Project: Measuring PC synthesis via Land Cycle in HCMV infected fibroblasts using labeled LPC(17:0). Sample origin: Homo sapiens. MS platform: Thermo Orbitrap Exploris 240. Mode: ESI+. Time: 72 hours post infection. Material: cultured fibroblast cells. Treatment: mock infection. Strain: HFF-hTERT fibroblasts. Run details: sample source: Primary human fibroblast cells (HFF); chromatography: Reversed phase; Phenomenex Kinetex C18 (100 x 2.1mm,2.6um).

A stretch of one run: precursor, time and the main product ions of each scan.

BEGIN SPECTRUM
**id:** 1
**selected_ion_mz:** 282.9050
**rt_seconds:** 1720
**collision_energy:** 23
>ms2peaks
53.9361 = 100;
65.0542 = 79;
107.9829 = 83;
150.0612 = 90;
156.9229 = 78;
264.1951 = 91
END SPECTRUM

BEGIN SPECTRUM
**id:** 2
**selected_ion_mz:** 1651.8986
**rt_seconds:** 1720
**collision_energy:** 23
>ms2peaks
183.7383 = 78;
239.2523 = 83;
311.8980 = 77;
403.0345 = 100;
427.7349 = 87;
547.1500 = 79;
554.2969 = 95;
860.7318 = 81;
980.6150 = 81
END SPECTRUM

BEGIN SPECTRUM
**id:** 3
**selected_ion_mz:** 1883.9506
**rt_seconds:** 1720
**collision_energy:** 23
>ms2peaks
162.9182 = 79;
260.3145 = 74;
494.6642 = 79;
520.4442 = 95;
564.0628 = 100;
641.7483 = 75;
991.8590 = 88;
1058.0699 = 78;
1244.3134 = 100
END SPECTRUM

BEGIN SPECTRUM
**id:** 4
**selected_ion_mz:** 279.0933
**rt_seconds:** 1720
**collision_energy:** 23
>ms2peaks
67.0427 = 25;
76.8972 = 27;
80.8905 = 29;
154.1238 = 28;
279.0932 = 100
END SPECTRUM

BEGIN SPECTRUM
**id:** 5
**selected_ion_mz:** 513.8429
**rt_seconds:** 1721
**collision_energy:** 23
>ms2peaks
91.9618 = 88;
92.0790 = 100;
153.9308 = 92;
292.9279 = 95;
334.3413 = 93
END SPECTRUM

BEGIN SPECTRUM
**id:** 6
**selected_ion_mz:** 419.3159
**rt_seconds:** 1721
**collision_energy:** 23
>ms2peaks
85.9502 = 98;
99.8717 = 86;
112.1476 = 85;
117.8800 = 97;
131.1546 = 100;
145.1064 = 95;
187.2003 = 89;
253.9899 = 95
END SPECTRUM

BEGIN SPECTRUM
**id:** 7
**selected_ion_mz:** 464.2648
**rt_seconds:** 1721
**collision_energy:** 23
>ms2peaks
52.8230 = 91;
54.1735 = 100;
63.1505 = 76;
72.9905 = 84;
80.7766 = 86;
84.7911 = 83;
99.7062 = 81;
125.5200 = 81;
133.1056 = 82;
201.5727 = 96;
325.5415 = 81
END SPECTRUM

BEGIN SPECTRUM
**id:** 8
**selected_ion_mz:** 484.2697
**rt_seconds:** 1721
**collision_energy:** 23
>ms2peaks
183.9478 = 58;
258.1227 = 51;
281.2964 = 53;
418.4028 = 67;
484.2735 = 100
END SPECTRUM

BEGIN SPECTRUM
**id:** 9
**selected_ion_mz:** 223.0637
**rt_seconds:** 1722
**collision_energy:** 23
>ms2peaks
65.0933 = 13;
71.0389 = 13;
91.0316 = 14;
214.7809 = 14;
223.0640 = 100
END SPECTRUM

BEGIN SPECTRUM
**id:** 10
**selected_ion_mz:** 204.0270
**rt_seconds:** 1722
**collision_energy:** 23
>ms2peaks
60.0260 = 16;
88.9781 = 21;
97.1097 = 18;
182.7897 = 16;
204.0268 = 100
END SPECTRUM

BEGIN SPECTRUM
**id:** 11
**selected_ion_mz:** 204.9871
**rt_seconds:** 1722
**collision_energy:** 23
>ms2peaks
67.9069 = 10;
79.9327 = 12;
88.9783 = 15;
101.9463 = 11;
120.0501 = 11;
191.0867 = 12;
202.0658 = 23;
204.9872 = 100
END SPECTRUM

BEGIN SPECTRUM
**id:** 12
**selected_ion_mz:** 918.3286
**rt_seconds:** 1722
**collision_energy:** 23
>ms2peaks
97.8804 = 77;
170.0566 = 80;
190.0963 = 74;
195.1460 = 100;
201.0877 = 83;
204.9015 = 81
END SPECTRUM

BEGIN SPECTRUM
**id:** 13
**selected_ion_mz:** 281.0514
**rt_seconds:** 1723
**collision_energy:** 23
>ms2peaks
56.9370 = 20;
114.0790 = 23;
140.1776 = 22;
188.1453 = 21;
202.0657 = 35;
203.0853 = 100;
215.9433 = 19;
281.0520 = 31
END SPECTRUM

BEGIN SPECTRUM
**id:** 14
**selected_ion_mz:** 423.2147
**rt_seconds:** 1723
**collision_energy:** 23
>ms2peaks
76.9622 = 13;
138.0110 = 14;
350.1640 = 13;
386.4323 = 14;
389.8464 = 14;
423.2133 = 100
END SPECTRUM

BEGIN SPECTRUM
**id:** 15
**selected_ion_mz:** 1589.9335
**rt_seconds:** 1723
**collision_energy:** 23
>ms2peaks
161.5538 = 81;
167.2284 = 81;
202.0657 = 100;
207.4809 = 66;
238.1343 = 72;
257.8572 = 71;
351.8951 = 75;
368.3398 = 64;
961.8762 = 59
END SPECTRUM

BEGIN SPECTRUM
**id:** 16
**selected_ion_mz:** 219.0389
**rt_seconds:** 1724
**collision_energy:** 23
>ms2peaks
54.9815 = 27;
138.0677 = 27;
209.8152 = 22;
219.0389 = 100
END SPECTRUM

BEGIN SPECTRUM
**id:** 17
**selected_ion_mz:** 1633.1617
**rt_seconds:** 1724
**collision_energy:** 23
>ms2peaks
175.8060 = 66;
202.0889 = 100;
276.9968 = 60;
363.3976 = 65;
1536.0088 = 65
END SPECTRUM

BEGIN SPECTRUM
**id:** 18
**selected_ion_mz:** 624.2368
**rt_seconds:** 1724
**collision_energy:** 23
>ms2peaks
107.9667 = 65;
165.1473 = 81;
187.1662 = 64;
239.0944 = 100;
284.2758 = 64;
295.1031 = 95;
368.3664 = 62;
376.6890 = 83;
513.1130 = 72
END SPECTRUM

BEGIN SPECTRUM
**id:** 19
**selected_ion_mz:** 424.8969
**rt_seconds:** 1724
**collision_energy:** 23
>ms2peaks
58.0288 = 86;
336.3680 = 100
END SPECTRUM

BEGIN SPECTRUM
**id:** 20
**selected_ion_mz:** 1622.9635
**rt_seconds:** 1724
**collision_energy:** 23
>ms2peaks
202.0657 = 100;
217.5928 = 74;
222.3779 = 69;
236.7899 = 69;
512.2343 = 79;
527.7493 = 68;
551.3785 = 76;
1187.5923 = 73
END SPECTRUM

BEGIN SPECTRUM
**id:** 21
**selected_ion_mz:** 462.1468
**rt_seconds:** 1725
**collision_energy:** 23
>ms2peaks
51.5401 = 91;
53.0915 = 99;
126.4874 = 100;
237.3180 = 90;
266.8606 = 96;
405.7522 = 93
END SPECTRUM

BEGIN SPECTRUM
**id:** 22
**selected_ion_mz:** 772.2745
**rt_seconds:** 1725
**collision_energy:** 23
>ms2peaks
108.0321 = 65;
171.0936 = 67;
210.1840 = 77;
239.0961 = 100;
369.1231 = 72;
396.1386 = 62;
541.9788 = 68;
756.8149 = 69
END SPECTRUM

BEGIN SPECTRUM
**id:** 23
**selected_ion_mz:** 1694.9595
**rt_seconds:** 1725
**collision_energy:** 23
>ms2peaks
164.2705 = 61;
172.2019 = 59;
202.0656 = 100;
210.2683 = 53;
240.0056 = 66;
243.9644 = 59;
273.9240 = 70;
303.4327 = 58;
336.4763 = 73;
773.4829 = 71;
1139.8184 = 71;
1463.0378 = 71
END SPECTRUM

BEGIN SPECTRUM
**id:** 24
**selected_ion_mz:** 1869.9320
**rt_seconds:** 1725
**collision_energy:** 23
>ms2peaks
201.7533 = 92;
1454.9722 = 99;
1541.4093 = 89;
1599.5740 = 90;
1627.7909 = 100
END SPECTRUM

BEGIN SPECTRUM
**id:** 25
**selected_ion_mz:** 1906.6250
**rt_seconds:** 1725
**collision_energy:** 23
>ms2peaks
167.4278 = 75;
265.4973 = 83;
332.2217 = 80;
532.8614 = 73;
903.2002 = 100;
1330.4689 = 85
END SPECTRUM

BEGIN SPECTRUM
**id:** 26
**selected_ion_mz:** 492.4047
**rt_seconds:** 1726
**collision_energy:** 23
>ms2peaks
66.0391 = 100;
97.0996 = 98;
215.0768 = 100;
279.2386 = 87;
457.7477 = 94
END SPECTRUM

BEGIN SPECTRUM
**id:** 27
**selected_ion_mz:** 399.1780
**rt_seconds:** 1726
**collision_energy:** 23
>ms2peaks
117.1321 = 2;
165.9006 = 2;
179.8922 = 3;
310.0994 = 2;
399.1777 = 100
END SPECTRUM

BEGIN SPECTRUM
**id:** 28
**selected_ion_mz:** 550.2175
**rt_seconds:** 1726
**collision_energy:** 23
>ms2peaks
92.9425 = 80;
133.1408 = 100;
165.9037 = 100;
200.9216 = 93;
237.0814 = 83;
330.7227 = 84;
455.8322 = 84;
542.4001 = 90
END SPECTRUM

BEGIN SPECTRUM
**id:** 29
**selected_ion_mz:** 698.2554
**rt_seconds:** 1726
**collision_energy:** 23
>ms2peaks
87.9176 = 41;
128.9296 = 48;
134.1453 = 44;
156.0298 = 42;
221.0842 = 51;
239.0947 = 64;
239.8793 = 50;
295.1035 = 98;
369.1220 = 100;
514.9658 = 45;
585.7235 = 49
END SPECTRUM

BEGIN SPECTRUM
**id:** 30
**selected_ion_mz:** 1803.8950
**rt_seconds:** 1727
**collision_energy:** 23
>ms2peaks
172.0618 = 80;
234.6217 = 87;
242.6642 = 90;
247.0279 = 84;
346.0864 = 96;
559.3680 = 76;
710.3036 = 81;
1503.6875 = 93;
1612.2731 = 100
END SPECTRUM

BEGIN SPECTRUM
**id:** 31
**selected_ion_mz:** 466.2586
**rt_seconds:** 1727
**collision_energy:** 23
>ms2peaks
64.9305 = 55;
124.9526 = 61;
202.0657 = 100;
272.3355 = 58;
405.2772 = 57
END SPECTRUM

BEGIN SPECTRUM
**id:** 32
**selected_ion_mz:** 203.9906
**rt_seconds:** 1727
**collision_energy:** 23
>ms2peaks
64.9901 = 17;
87.0217 = 15;
88.9783 = 23;
113.8472 = 15;
195.1764 = 15;
203.9906 = 100
END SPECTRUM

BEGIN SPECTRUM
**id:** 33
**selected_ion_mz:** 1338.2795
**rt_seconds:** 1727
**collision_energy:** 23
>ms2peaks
153.1868 = 96;
252.7311 = 92;
357.2912 = 100;
941.4225 = 95
END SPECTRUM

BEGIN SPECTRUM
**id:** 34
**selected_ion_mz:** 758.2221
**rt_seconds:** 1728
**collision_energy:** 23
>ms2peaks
80.9480 = 5;
107.9670 = 5;
149.0447 = 5;
167.0556 = 10;
221.0847 = 12;
225.0441 = 5;
239.0950 = 16;
281.0506 = 23;
295.1039 = 10;
299.0400 = 7;
299.0617 = 100;
341.0190 = 7;
355.0703 = 41;
359.0287 = 30;
415.0361 = 36;
429.0885 = 63;
503.1075 = 49;
758.2230 = 8
END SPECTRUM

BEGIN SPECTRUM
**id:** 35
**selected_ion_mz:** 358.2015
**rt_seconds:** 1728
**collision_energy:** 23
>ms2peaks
85.1122 = 36;
145.0714 = 48;
202.0657 = 100;
247.0310 = 37;
358.2035 = 51
END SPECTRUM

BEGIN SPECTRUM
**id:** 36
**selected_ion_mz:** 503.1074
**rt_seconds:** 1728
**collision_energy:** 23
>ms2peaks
57.9382 = 23;
117.1343 = 30;
126.0530 = 22;
130.9161 = 30;
149.0454 = 27;
159.0241 = 22;
167.0552 = 36;
203.1784 = 27;
221.0849 = 34;
260.2420 = 24;
281.0519 = 45;
286.0235 = 29;
299.0619 = 96;
325.6887 = 24;
359.0310 = 25;
409.6662 = 30;
415.0372 = 100;
474.7716 = 23;
492.5940 = 25
END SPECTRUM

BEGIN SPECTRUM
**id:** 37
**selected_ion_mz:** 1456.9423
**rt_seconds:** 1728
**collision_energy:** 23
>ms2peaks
177.8204 = 81;
266.0380 = 88;
417.7997 = 88;
457.9778 = 75;
622.8681 = 87;
718.8362 = 95;
822.8417 = 83;
1005.0396 = 100
END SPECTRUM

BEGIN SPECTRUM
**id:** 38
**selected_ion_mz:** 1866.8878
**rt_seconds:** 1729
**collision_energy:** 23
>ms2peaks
177.0935 = 78;
265.5596 = 73;
287.4442 = 71;
752.4706 = 77;
920.3214 = 95;
1038.5447 = 89;
1070.5398 = 93;
1204.6034 = 89;
1252.1803 = 91;
1318.8978 = 87;
1644.7148 = 91;
1703.0532 = 100
END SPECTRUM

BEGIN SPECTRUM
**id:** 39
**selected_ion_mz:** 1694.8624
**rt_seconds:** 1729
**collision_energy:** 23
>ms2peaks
152.4091 = 94;
167.8066 = 100;
275.7862 = 95;
324.8200 = 92;
518.1351 = 95
END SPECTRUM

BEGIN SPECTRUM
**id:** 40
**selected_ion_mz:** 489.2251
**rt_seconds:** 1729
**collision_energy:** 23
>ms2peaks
116.1116 = 10;
190.1942 = 9;
202.0655 = 17;
221.8020 = 7;
453.7056 = 8;
479.2315 = 8;
489.2253 = 100
END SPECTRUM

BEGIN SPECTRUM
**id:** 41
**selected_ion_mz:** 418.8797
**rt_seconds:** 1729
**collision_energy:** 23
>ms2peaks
58.0046 = 83;
118.0076 = 75;
193.8225 = 81;
201.0687 = 79;
222.9471 = 76;
234.2359 = 88;
270.0735 = 100
END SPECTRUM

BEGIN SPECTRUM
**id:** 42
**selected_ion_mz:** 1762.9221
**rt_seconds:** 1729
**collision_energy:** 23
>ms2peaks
188.7719 = 76;
334.0344 = 80;
342.9716 = 65;
408.6297 = 81;
604.0495 = 79;
644.4772 = 72;
645.4016 = 76;
1472.3718 = 100;
1624.9979 = 84
END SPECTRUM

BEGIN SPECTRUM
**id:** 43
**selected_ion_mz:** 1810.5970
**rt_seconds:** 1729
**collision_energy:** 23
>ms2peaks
524.2173 = 88;
1053.9755 = 100
END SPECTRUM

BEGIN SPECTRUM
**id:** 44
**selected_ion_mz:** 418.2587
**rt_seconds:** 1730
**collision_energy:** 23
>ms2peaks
58.0114 = 49;
99.9540 = 38;
100.1127 = 42;
194.1185 = 41;
202.0655 = 100;
202.8083 = 44;
236.7968 = 42;
293.0816 = 41;
360.3362 = 46
END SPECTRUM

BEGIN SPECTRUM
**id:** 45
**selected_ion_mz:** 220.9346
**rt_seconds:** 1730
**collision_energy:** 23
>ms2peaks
55.0486 = 22;
64.9944 = 27;
90.9766 = 100;
94.9487 = 18;
167.0334 = 20
END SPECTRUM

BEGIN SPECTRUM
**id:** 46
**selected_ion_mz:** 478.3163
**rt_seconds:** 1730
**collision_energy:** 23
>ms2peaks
116.9884 = 78;
208.2314 = 95;
272.1932 = 100;
361.1381 = 100
END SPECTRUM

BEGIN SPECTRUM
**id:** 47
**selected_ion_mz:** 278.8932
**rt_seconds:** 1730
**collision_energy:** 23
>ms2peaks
168.1756 = 99;
229.9928 = 100
END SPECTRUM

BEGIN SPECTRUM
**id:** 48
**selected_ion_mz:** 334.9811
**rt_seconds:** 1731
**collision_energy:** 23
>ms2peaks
53.7205 = 83;
68.4398 = 100;
70.4604 = 76;
82.4911 = 83;
92.8916 = 91;
102.1594 = 92;
121.6769 = 75;
239.8115 = 82;
306.4832 = 76
END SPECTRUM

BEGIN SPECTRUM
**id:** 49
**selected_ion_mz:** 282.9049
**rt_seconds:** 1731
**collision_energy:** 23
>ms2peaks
57.0647 = 100;
167.1927 = 97;
167.8710 = 90;
238.1289 = 84
END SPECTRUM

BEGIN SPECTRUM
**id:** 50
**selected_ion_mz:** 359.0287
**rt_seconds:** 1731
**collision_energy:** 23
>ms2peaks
50.1837 = 83;
56.0603 = 86;
89.7949 = 100;
98.2232 = 87;
104.4137 = 93;
112.8971 = 88;
117.4057 = 88;
168.0128 = 96;
179.4104 = 80
END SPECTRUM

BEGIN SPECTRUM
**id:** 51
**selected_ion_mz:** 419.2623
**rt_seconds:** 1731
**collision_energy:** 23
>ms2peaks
73.0726 = 80;
90.9766 = 100;
94.8654 = 71;
228.1292 = 89;
404.2904 = 77
END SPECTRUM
